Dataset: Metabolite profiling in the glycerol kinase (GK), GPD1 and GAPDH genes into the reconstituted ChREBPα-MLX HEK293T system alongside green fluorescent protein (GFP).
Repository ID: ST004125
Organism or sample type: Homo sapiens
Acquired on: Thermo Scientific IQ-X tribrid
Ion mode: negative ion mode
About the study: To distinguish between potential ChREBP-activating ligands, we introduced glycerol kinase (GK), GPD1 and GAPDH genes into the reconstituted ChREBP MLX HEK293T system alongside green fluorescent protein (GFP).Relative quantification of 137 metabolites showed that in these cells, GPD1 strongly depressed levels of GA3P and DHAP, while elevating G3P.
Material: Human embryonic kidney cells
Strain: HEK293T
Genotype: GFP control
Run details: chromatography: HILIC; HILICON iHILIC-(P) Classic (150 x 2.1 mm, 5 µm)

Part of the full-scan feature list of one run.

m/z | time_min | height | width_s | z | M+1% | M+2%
255.160 | 1.48 | 1.7e5 | 4 | - | - | -
190.087 | 1.48 | 1.7e5 | 6 | - | - | -
299.186 | 1.48 | 1.6e5 | 6 | - | - | -
283.155 | 1.48 | 1.6e5 | 6 | - | - | -
229.181 | 1.48 | 1.5e5 | 6 | - | - | -
160.949 | 1.48 | 1.4e5 | 4 | - | - | -
285.134 | 1.48 | 1.4e5 | 27 | - | - | -
122.967 | 1.48 | 1.4e5 | 4 | - | - | -
96.960 | 1.48 | 1.4e5 | 4 | - | - | -
281.139 | 1.48 | 1.3e5 | 4 | - | - | -
191.071 | 1.48 | 1.3e5 | 4 | - | - | -
165.055 | 1.48 | 1.3e5 | 4 | - | - | -
283.119 | 1.48 | 1.3e5 | 19 | - | - | -
115.004 | 1.48 | 1.2e5 | 4 | - | - | -
243.160 | 1.48 | 1.2e5 | 4 | - | - | -
297.134 | 1.48 | 1.1e5 | 21 | - | - | -
182.931 | 1.48 | 1.1e5 | 4 | - | - | -
309.171 | 1.48 | 1.1e5 | 4 | - | - | -
259.936 | 1.48 | 1.1e5 | 4 | - | - | -
269.176 | 1.48 | 1.1e5 | 4 | - | - | -
75.009 | 1.48 | 1.1e5 | 4 | - | - | -
283.264 | 1.48 | 1.1e5 | 4 | - | - | -
313.166 | 1.48 | 1.0e5 | 12 | - | - | -
223.097 | 1.48 | 1.0e5 | 4 | - | - | -
197.155 | 1.48 | 9.9e4 | 4 | - | - | -
297.170 | 1.48 | 9.8e4 | 4 | - | - | -
299.113 | 1.48 | 9.7e4 | 18 | - | - | -
311.150 | 1.48 | 9.4e4 | 4 | - | - | -
72.970 | 1.48 | 9.3e4 | 4 | - | - | -
267.124 | 1.48 | 9.0e4 | 12 | - | - | -
313.129 | 1.48 | 8.7e4 | 21 | - | - | -
165.019 | 1.48 | 8.7e4 | 34 | - | - | -
227.202 | 1.48 | 8.4e4 | 4 | - | - | -
225.149 | 1.48 | 7.8e4 | 4 | - | - | -
95.980 | 1.48 | 7.4e4 | 88 | - | - | -
271.191 | 1.48 | 7.2e4 | 6 | - | - | -
885.549 | 1.48 | 7.2e4 | 4 | - | - | -
247.082 | 1.48 | 7.1e4 | 4 | - | - | -
118.051 | 1.48 | 7.0e4 | 34 | - | - | -
327.145 | 1.48 | 6.9e4 | 19 | - | - | -
154.998 | 1.48 | 6.5e4 | 4 | - | - | -
325.166 | 1.48 | 6.1e4 | 4 | - | - | -
281.103 | 1.48 | 6.0e4 | 13 | - | - | -
267.087 | 1.48 | 5.7e4 | 13 | - | - | -
257.176 | 1.48 | 5.6e4 | 7 | - | - | -
295.155 | 1.48 | 5.5e4 | 6 | - | - | -
144.975 | 1.48 | 5.4e4 | 4 | - | - | -
295.119 | 1.48 | 5.3e4 | 12 | - | - | -
267.160 | 1.48 | 5.3e4 | 6 | - | - | -
72.993 | 1.48 | 5.2e4 | 4 | - | - | -
118.958 | 1.48 | 5.2e4 | 4 | - | - | -
309.134 | 1.48 | 5.0e4 | 6 | - | - | -
231.160 | 1.48 | 4.9e4 | 30 | - | - | -
265.108 | 1.48 | 4.7e4 | 4 | - | - | -
105.019 | 1.48 | 4.5e4 | 4 | - | - | -
111.020 | 1.48 | 4.5e4 | 6 | - | - | -
281.176 | 1.48 | 4.4e4 | 4 | - | - | -
166.957 | 1.48 | 4.2e4 | 4 | - | - | -
311.113 | 1.48 | 4.2e4 | 15 | - | - | -
279.124 | 1.48 | 4.1e4 | 4 | - | - | -
369.192 | 1.48 | 4.1e4 | 4 | - | - | -
146.046 | 1.48 | 4.0e4 | 13 | - | - | -
122.025 | 1.48 | 3.9e4 | 4 | - | - | -
355.176 | 1.48 | 3.8e4 | 21 | - | - | -
341.197 | 1.48 | 3.8e4 | 6 | - | - | -
327.181 | 1.48 | 3.7e4 | 27 | - | - | -
353.160 | 1.48 | 3.5e4 | 7 | - | - | -
293.176 | 1.48 | 3.3e4 | 4 | - | - | -
339.145 | 1.48 | 3.3e4 | 7 | - | - | -
323.150 | 1.48 | 3.2e4 | 18 | - | - | -
118.992 | 1.48 | 2.6e4 | 33 | - | - | -
369.155 | 1.48 | 2.3e4 | 7 | - | - | -
162.982 | 1.48 | 2.2e4 | 6 | - | - | -
249.113 | 1.50 | 2.0e5 | 6 | - | - | -
227.129 | 1.50 | 1.9e5 | 12 | - | - | -
200.093 | 1.50 | 1.8e5 | 6 | - | - | -
199.134 | 1.50 | 1.5e5 | 7 | - | - | -
178.027 | 1.50 | 1.3e5 | 7 | - | - | -
211.134 | 1.50 | 1.1e5 | 6 | - | - | -
183.139 | 1.50 | 9.5e4 | 6 | - | - | -
498.289 | 1.50 | 8.5e4 | 6 | - | - | -
116.043 | 1.53 | 2.2e5 | 6 | - | - | -
211.097 | 1.53 | 2.1e5 | 12 | - | - | -
151.134 | 1.53 | 1.4e5 | 4 | - | - | -
169.123 | 1.53 | 8.6e4 | 12 | - | - | -
127.113 | 1.53 | 1.9e4 | 9 | - | - | -
169.014 | 1.55 | 1.6e5 | 6 | - | - | -
239.129 | 1.55 | 1.2e5 | 10 | - | - | -
287.223 | 1.55 | 6.6e4 | 9 | - | - | -
125.024 | 1.55 | 6.0e4 | 7 | - | - | -
154.063 | 1.55 | 5.2e4 | 9 | - | - | -
748.527 | 1.58 | 1.5e5 | 7 | - | - | -
197.045 | 1.58 | 1.4e5 | 6 | - | - | -
746.513 | 1.58 | 1.2e5 | 6 | 1 | 44 | -
264.627 | 1.58 | 8.5e4 | 6 | - | - | -
178.087 | 1.58 | 7.3e4 | 6 | - | - | -
788.523 | 1.58 | 6.8e4 | 6 | - | - | -
762.508 | 1.58 | 6.6e4 | 6 | - | - | -
239.059 | 1.58 | 5.5e4 | 10 | - | - | -
750.542 | 1.58 | 5.3e4 | 6 | - | - | -
